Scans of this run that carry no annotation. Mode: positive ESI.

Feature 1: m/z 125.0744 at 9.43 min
81.052 <100>

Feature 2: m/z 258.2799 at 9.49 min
199.856 <100> 256.280 <95> 242.750 <67> 247.086 <62> 191.997 <60> 239.237 <57> 243.017 <55> 243.224 <52> 195.107 <48> 212.106 <45> 256.713 <43> 113.130 <40> 154.130 <33>

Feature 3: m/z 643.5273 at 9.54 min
643.529 <100> 125.006 <8> 641.454 <8> 640.400 <7> 527.394 <6> 640.481 <5> 592.511 <5> 340.302 <5> 133.080 <4> 264.319 <4> 349.283 <4> 578.617 <4> 371.044 <4> 478.333 <4> 573.362 <4> 640.576 <4> 219.111 <4> 629.456 <4> 641.413 <4> 374.218 <4> 622.454 <4> 180.110 <4> 402.294 <4> 577.275 <4> 640.349 <4> 311.897 <3> 338.288 <3> 369.199 <3>

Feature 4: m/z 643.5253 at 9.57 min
643.527 <100> 641.449 <13> 640.469 <9> 640.434 <8> 175.152 <7> 641.545 <7> 284.301 <6> 387.241 <6> 641.394 <6> 299.149 <5> 640.524 <5> 640.555 <4> 199.092 <4> 340.291 <4> 243.090 <4> 306.243 <4> 482.382 <4> 233.047 <4> 361.267 <4> 442.096 <4> 131.087 <4> 331.131 <4> 428.810 <4> 592.775 <4> 353.193 <4> 386.292 <4> 393.322 <4> 106.065 <4>

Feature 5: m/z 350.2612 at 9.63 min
350.261 <100> 331.219 <49> 223.049 <24> 313.203 <23> 332.294 <16> 231.144 <13> 295.196 <13> 112.024 <10> 331.329 <10> 327.160 <10> 331.288 <9> 330.260 <9> 149.015 <9> 119.085 <8> 167.029 <8> 175.109 <8> 237.089 <8> 130.995 <8> 111.078 <7> 322.239 <7> 348.283 <7> 329.199 <7> 282.172 <6> 124.117 <6> 147.117 <6> 332.228 <6> 221.920 <6> 348.251 <6>

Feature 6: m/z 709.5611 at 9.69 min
353.269 <100> 379.285 <77> 354.268 <17> 380.285 <15> 184.075 <8> 541.414 <6> 350.265 <5> 528.411 <5> 376.279 <4>

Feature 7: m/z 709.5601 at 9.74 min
353.269 <100> 379.284 <82> 354.275 <19> 380.288 <12> 184.077 <11> 538.522 <7> 355.276 <4> 539.517 <4>

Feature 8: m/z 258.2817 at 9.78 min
258.283 <100> 185.033 <9> 169.097 <9> 134.070 <8> 124.119 <8> 176.097 <7> 213.109 <7> 214.166 <7> 245.149 <7> 85.100 <6> 207.140 <6> 191.999 <5> 177.982 <4>

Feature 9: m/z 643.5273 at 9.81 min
643.525 <100> 640.535 <6> 641.445 <5> 264.273 <3> 640.448 <3> 286.314 <3> 622.449 <3> 641.397 <3> 639.544 <2> 362.281 <2> 92.127 <2> 352.779 <2> 603.105 <2> 86.094 <2> 251.125 <2> 626.018 <2> 290.703 <2> 375.198 <2> 348.104 <2> 279.130 <2> 339.298 <2> 366.203 <2> 392.260 <2> 536.406 <2> 585.761 <2> 259.117 <2> 365.161 <1> 125.131 <1>

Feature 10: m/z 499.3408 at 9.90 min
499.340 <100> 140.070 <18> 497.327 <9> 497.278 <5> 141.071 <2> 479.426 <2> 289.226 <2> 357.728 <2> 215.145 <2> 338.256 <2> 245.113 <2> 142.081 <2> 303.217 <2> 97.110 <2> 207.125 <2> 463.260 <2> 480.274 <2> 116.071 <1> 121.101 <1> 300.094 <1> 358.743 <1> 248.136 <1> 175.108 <1> 283.181 <1> 453.276 <1> 482.233 <1> 497.219 <1> 250.067 <1>

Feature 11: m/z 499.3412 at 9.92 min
499.339 <100> 140.068 <20> 497.317 <6> 497.366 <6> 460.355 <3> 415.223 <3> 496.307 <3> 141.070 <3> 155.010 <3> 106.065 <2> 496.423 <2> 293.252 <2> 483.357 <2> 98.105 <2> 376.272 <2> 247.100 <2> 442.356 <2> 442.298 <2> 423.302 <2> 166.103 <2> 174.182 <2> 497.418 <2> 387.241 <2> 444.198 <2> 445.295 <2> 132.105 <1> 160.099 <1> 334.737 <1>

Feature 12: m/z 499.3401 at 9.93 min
499.340 <100> 140.070 <17> 497.412 <5> 497.284 <4> 496.316 <3> 497.357 <3> 497.322 <3> 413.220 <2> 106.072 <2> 229.071 <2> 323.204 <2> 425.245 <2> 496.903 <2> 478.361 <2> 275.176 <2> 462.370 <2> 354.216 <2> 192.073 <2> 353.752 <2> 173.127 <2> 430.334 <2> 441.197 <2> 406.891 <1> 496.700 <1> 304.198 <1> 187.148 <1> 337.199 <1> 387.228 <1>

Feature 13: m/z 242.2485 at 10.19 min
242.252 <100> 206.152 <13> 144.084 <9> 202.103 <8> 99.020 <8> 218.949 <8> 177.165 <7> 161.134 <6> 192.873 <6> 219.091 <6> 163.073 <5>

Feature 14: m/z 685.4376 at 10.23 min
685.438 <100> 682.527 <5> 682.402 <4> 391.159 <4> 683.392 <4> 683.515 <4> 683.457 <4> 93.065 <3> 295.242 <3> 483.099 <3> 279.176 <3> 442.013 <3> 445.294 <3> 609.414 <3> 279.234 <3> 188.133 <3> 544.363 <3> 574.836 <3> 231.167 <3> 471.311 <3> 476.355 <3> 337.206 <3> 682.305 <3> 83.084 <3> 331.216 <3> 373.360 <3> 516.452 <3> 199.153 <3>

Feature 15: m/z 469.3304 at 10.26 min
469.333 <100> 466.535 <64> 187.041 <55> 467.542 <41> 341.312 <22> 205.100 <14> 467.224 <10> 467.455 <10> 218.094 <9> 182.194 <8> 393.353 <8> 450.313 <7> 155.006 <7> 183.047 <7> 449.286 <7> 467.270 <6> 109.100 <6> 263.205 <6> 219.215 <6> 298.210 <6> 435.382 <6> 188.041 <6> 449.374 <6> 83.084 <5> 276.205 <5> 326.130 <5> 466.405 <5> 163.108 <5>

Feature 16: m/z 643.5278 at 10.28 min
643.527 <100> 641.537 <5> 640.456 <4> 641.457 <4> 264.269 <3> 640.533 <3> 640.312 <3> 340.299 <2> 339.300 <2> 339.230 <1> 341.306 <1> 628.600 <1> 641.372 <1> 390.250 <1> 639.526 <1> 266.290 <1> 121.101 <1> 622.508 <1> 386.303 <1> 478.323 <1> 471.269 <1> 611.405 <1> 554.911 <1> 126.052 <1> 276.154 <1> 405.247 <1> 137.134 <1> 279.279 <1>

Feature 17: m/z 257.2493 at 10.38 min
257.252 <100> 101.098 <14> 183.114 <12> 215.206 <11> 103.076 <10> 117.089 <9> 161.109 <9> 198.086 <9> 158.992 <7> 109.098 <6> 207.021 <6> 213.156 <5>

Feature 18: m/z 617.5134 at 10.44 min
617.513 <100> 615.464 <38> 614.446 <14> 615.534 <12> 614.523 <8> 334.238 <8> 339.294 <8> 600.458 <6> 352.250 <6> 341.314 <6> 313.276 <5> 286.318 <5> 603.538 <4> 335.262 <4> 301.203 <4> 366.275 <4> 523.221 <4> 417.219 <4> 339.217 <4> 351.292 <4> 205.197 <4> 615.393 <4> 347.011 <3> 467.425 <3> 515.425 <3> 259.121 <3> 569.495 <3> 613.435 <3>

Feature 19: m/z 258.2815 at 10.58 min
258.283 <100> 221.169 <19> 184.079 <15> 256.267 <12> 161.136 <10> 193.155 <10> 200.086 <10> 187.146 <8> 214.130 <5>

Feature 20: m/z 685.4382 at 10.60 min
685.435 <100> 187.146 <6> 408.772 <6> 683.074 <6> 215.134 <5> 327.229 <5> 355.270 <3> 618.000 <3> 159.092 <3> 322.993 <3> 90.054 <3> 611.731 <3> 683.411 <3> 611.375 <3> 611.681 <3> 412.791 <3> 644.889 <3> 612.022 <3> 683.570 <3> 107.072 <2> 311.150 <2> 339.225 <2> 396.312 <2> 256.145 <2> 683.500 <2> 326.186 <2> 381.296 <2> 482.234 <2>

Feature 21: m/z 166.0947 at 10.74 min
166.095 <100> 120.081 <42> 124.090 <22> 149.077 <13> 131.047 <11> 108.043 <10> 123.053 <9> 138.075 <8> 149.024 <7>

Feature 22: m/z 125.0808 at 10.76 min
125.081 <100> 96.043 <17>

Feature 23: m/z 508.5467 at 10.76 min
508.548 <100> 256.266 <7> 284.298 <6> 285.308 <4> 257.271 <3> 243.228 <3> 473.382 <3> 83.083 <3> 209.031 <2> 203.102 <2> 118.100 <2> 219.171 <2> 431.304 <2> 462.420 <2> 469.391 <2> 430.417 <2> 505.466 <2> 179.108 <2> 411.371 <2> 278.054 <2> 363.771 <2> 227.205 <2> 391.302 <2> 149.066 <2> 239.829 <2> 489.428 <2> 135.081 <2> 165.017 <2>

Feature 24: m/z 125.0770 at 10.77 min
125.078 <100> 78.033 <34> 115.962 <24> 81.049 <22> 80.045 <20> 116.968 <17> 84.045 <14>

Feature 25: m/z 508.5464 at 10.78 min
508.547 <100> 284.299 <6> 256.266 <5> 505.427 <4> 505.375 <3> 506.525 <2> 242.084 <2> 205.124 <2> 201.175 <2> 475.322 <2> 240.087 <2> 279.231 <2> 106.067 <2> 339.289 <2> 99.081 <2> 247.086 <2> 403.366 <2> 243.187 <1> 463.324 <1> 107.069 <1> 242.057 <1> 339.232 <1> 492.385 <1> 486.966 <1> 311.165 <1> 263.230 <1> 357.228 <1> 506.855 <1>

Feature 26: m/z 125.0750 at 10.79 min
83.058 <100> 78.020 <96> 115.963 <74>

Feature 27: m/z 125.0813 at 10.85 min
96.049 <100> 83.061 <68> 122.024 <44> 97.919 <33> 115.967 <33>

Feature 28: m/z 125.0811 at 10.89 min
78.038 <100> 85.041 <89> 106.077 <83> 83.062 <72> 96.045 <67> 84.042 <58> 84.057 <58> 115.966 <58> 116.966 <53>

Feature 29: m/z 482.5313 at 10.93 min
482.533 <100> 480.515 <23> 226.258 <5> 480.336 <4> 256.268 <4> 428.657 <3> 472.303 <3> 156.061 <3> 418.373 <3> 465.543 <2> 203.067 <2> 249.184 <2> 111.118 <2> 160.136 <2> 339.234 <2> 466.523 <2> 168.108 <2> 263.193 <2> 433.231 <2> 467.259 <2> 479.298 <2> 339.268 <2> 477.152 <2> 138.056 <2> 124.999 <2> 230.247 <2> 257.277 <2> 458.992 <2>

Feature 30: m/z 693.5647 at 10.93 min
693.563 <100> 690.565 <8> 551.512 <8> 116.073 <6> 123.117 <6> 691.501 <6> 551.058 <5> 358.247 <5> 523.477 <5> 552.505 <4> 204.150 <4> 691.434 <4> 188.108 <4> 225.221 <4> 391.205 <4> 143.088 <3> 318.214 <3> 485.834 <3> 216.255 <3> 636.527 <3> 652.004 <3> 673.603 <3> 691.578 <3> 311.261 <3> 354.220 <3> 365.307 <3> 522.798 <3> 583.724 <3>

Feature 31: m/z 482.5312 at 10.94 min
482.531 <100> 480.515 <24> 479.278 <5> 464.511 <4> 96.925 <4> 109.098 <4> 462.396 <3> 462.816 <3> 443.363 <2> 141.936 <2> 146.011 <2> 480.256 <2> 355.833 <2> 479.338 <2> 213.189 <2> 438.769 <2> 480.416 <2> 355.146 <2> 413.959 <2> 477.918 <2> 85.108 <2> 118.071 <2> 243.038 <2> 248.962 <2> 147.110 <2> 227.255 <2> 258.238 <2> 305.106 <2>

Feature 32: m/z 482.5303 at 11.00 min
482.530 <100> 480.523 <22> 254.295 <5> 464.512 <5> 226.261 <5> 230.248 <4> 256.258 <4> 480.280 <4> 442.749 <4> 86.099 <3> 282.341 <3> 462.420 <3> 199.172 <3> 480.351 <3> 135.120 <3> 263.207 <3> 364.332 <2> 258.290 <2> 286.314 <2> 311.729 <2> 479.408 <2> 425.257 <2> 467.345 <2> 480.237 <2> 193.112 <2> 434.767 <2> 447.379 <2> 465.514 <2>

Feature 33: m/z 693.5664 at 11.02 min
693.563 <100> 691.598 <10> 691.463 <9> 551.509 <7> 691.564 <6> 640.527 <4> 354.265 <4> 369.137 <4> 682.897 <3> 690.560 <3> 618.468 <3> 614.238 <3> 537.433 <3> 222.071 <3> 307.266 <3> 690.502 <3> 118.086 <3> 140.063 <3> 338.309 <3> 353.267 <3> 592.516 <3> 187.091 <3> 323.244 <3> 572.504 <3> 655.214 <3> 691.834 <3> 117.074 <3> 171.117 <3>

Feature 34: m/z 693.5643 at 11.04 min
693.568 <100> 691.588 <11> 551.513 <11> 691.459 <6> 353.274 <5> 691.524 <4> 339.273 <4> 201.136 <4> 263.240 <4> 691.410 <4> 195.176 <3> 107.090 <3> 552.505 <3> 280.323 <3> 441.294 <3> 538.340 <3> 553.502 <3> 690.552 <3> 595.446 <3> 690.589 <3> 151.151 <3> 650.665 <3> 656.553 <3> 121.104 <2> 140.076 <2> 209.106 <2> 501.408 <2> 612.992 <2>

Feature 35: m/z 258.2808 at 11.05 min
258.282 <100> 173.092 <9> 215.098 <7> 199.124 <6> 175.112 <5> 224.044 <5> 240.201 <4>

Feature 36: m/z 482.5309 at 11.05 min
482.531 <100> 480.513 <16> 480.551 <10> 258.273 <4> 254.286 <4> 226.262 <4> 464.521 <3> 480.341 <3> 256.273 <2> 203.071 <2> 163.146 <2> 465.532 <2> 235.117 <2> 255.289 <1> 265.270 <1> 324.272 <1> 401.436 <1> 213.096 <1> 283.312 <1> 439.203 <1> 445.359 <1> 307.282 <1> 339.879 <1> 461.383 <1> 228.229 <1> 354.110 <1> 477.713 <1> 314.271 <1>

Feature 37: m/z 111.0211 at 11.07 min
97.009 <100> 106.012 <22> 88.005 <20> 109.019 <19> 98.009 <12> 107.011 <7>

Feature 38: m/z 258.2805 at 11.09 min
258.283 <100> 108.055 <13> 201.075 <9> 175.091 <7> 216.145 <6>

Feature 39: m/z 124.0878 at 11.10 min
124.088 <100> 116.969 <3>

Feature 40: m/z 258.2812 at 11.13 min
258.282 <100> 174.101 <10> 212.110 <8> 127.053 <7> 96.044 <6>

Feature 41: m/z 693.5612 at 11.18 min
693.567 <100> 691.591 <10> 690.546 <7> 691.428 <7> 551.465 <6> 552.502 <6> 691.281 <5> 653.274 <5> 353.269 <5> 355.290 <5> 597.240 <4> 97.070 <4> 201.141 <4> 354.274 <4> 527.497 <4> 551.554 <4> 690.615 <4> 118.092 <4> 378.298 <4> 449.436 <4> 189.101 <4> 355.258 <4> 283.261 <4> 690.457 <4> 142.173 <4> 205.013 <4> 272.079 <4> 319.246 <4>

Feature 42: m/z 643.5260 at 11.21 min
643.525 <100> 641.476 <18> 640.457 <9> 640.540 <7> 641.540 <6> 264.271 <4> 639.959 <3> 339.294 <2> 630.616 <2> 215.156 <2> 641.404 <2> 402.277 <2> 265.265 <2> 319.215 <2> 640.395 <2> 641.625 <2> 541.474 <2> 629.500 <2> 111.116 <1> 627.736 <1> 361.277 <1> 629.621 <1> 231.156 <1> 629.437 <1> 640.636 <1> 221.118 <1> 641.320 <1> 132.090 <1>

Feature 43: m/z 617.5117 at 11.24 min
617.512 <100> 615.454 <14> 615.537 <10> 339.286 <4> 135.117 <3> 313.280 <3> 125.097 <3> 603.529 <2> 366.266 <2> 602.502 <2> 123.120 <2> 571.509 <2> 614.449 <2> 604.866 <2> 315.285 <2> 426.281 <2> 245.231 <1> 614.496 <1> 129.075 <1> 572.502 <1> 614.389 <1> 296.225 <1> 614.539 <1> 485.384 <1> 525.500 <1> 262.242 <1> 601.499 <1> 151.148 <1>

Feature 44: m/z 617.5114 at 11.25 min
617.511 <100> 615.464 <16> 615.539 <13> 339.289 <10> 614.458 <7> 334.240 <4> 614.524 <3> 571.512 <2> 305.244 <2> 168.085 <2> 363.339 <2> 336.216 <2> 95.085 <2> 135.115 <2> 272.118 <2> 335.296 <2> 290.259 <2> 601.445 <2> 380.201 <2> 597.456 <2> 600.453 <2> 149.134 <2> 335.210 <2> 151.105 <2> 278.269 <2> 340.294 <2> 585.490 <2> 219.177 <2>

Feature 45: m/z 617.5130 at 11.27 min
617.514 <100> 615.461 <14> 615.535 <6> 614.518 <4> 614.454 <4> 339.286 <3> 603.534 <2> 155.105 <2> 366.270 <2> 571.516 <2> 334.238 <2> 597.439 <2> 569.489 <2> 313.276 <2> 219.173 <2> 463.384 <1> 524.465 <1> 340.291 <1> 97.104 <1> 561.538 <1> 362.281 <1> 147.117 <1> 314.283 <1> 601.487 <1> 525.430 <1> 401.348 <1> 348.258 <1> 161.133 <1>

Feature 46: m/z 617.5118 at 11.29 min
617.514 <100> 615.462 <22> 615.533 <13> 614.515 <10> 339.292 <6> 614.472 <5> 571.510 <5> 614.431 <4> 572.511 <4> 366.268 <4> 314.286 <4> 601.483 <3> 95.084 <3> 349.333 <3> 313.278 <3> 615.379 <3> 603.536 <3> 335.253 <3> 419.356 <3> 125.099 <3> 159.119 <3> 185.090 <2> 243.213 <2> 97.101 <2> 337.132 <2> 614.382 <2> 247.137 <2> 433.386 <2>

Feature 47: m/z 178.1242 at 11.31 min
178.126 <100> 119.049 <15> 135.067 <5> 168.026 <5> 120.050 <4>

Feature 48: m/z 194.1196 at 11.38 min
194.121 <100> 135.038 <13> 150.057 <10> 177.078 <10> 151.093 <10> 120.080 <9> 152.083 <6> 175.148 <5> 167.119 <5> 142.093 <4>

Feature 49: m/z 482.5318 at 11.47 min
482.532 <100> 480.518 <19> 480.545 <18> 464.515 <5> 258.282 <4> 254.291 <4> 256.268 <3> 479.363 <3> 240.268 <2> 465.520 <2> 294.753 <2> 480.387 <2> 465.032 <1> 381.335 <1> 480.048 <1> 480.342 <1> 263.240 <1> 264.274 <1> 228.243 <1> 251.124 <1> 106.062 <1> 317.251 <1> 162.126 <1> 99.119 <1> 271.172 <1> 361.314 <1> 480.190 <1> 480.434 <1>

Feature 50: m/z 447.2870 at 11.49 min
187.038 <100> 447.290 <49> 429.381 <9> 165.092 <7> 178.091 <7> 291.995 <6> 346.190 <6> 307.279 <5> 363.077 <5> 302.132 <5> 165.055 <5> 219.086 <4> 307.314 <4> 373.260 <4> 427.363 <4> 201.167 <4>

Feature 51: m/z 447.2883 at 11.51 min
187.014 <100> 187.036 <93> 165.095 <72> 429.377 <68> 445.299 <67> 243.081 <60> 151.127 <58> 205.015 <53> 371.339 <50> 402.305 <50> 431.147 <50> 151.080 <48> 135.080 <43> 123.080 <42> 162.091 <42> 171.120 <42> 387.350 <42> 188.039 <38> 205.051 <38> 212.211 <38> 315.186 <38> 165.072 <37> 429.492 <37> 170.104 <35> 187.111 <35> 285.117 <33> 235.202 <32> 359.028 <30>

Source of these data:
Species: Mus musculus
Mass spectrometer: maXis
Preparation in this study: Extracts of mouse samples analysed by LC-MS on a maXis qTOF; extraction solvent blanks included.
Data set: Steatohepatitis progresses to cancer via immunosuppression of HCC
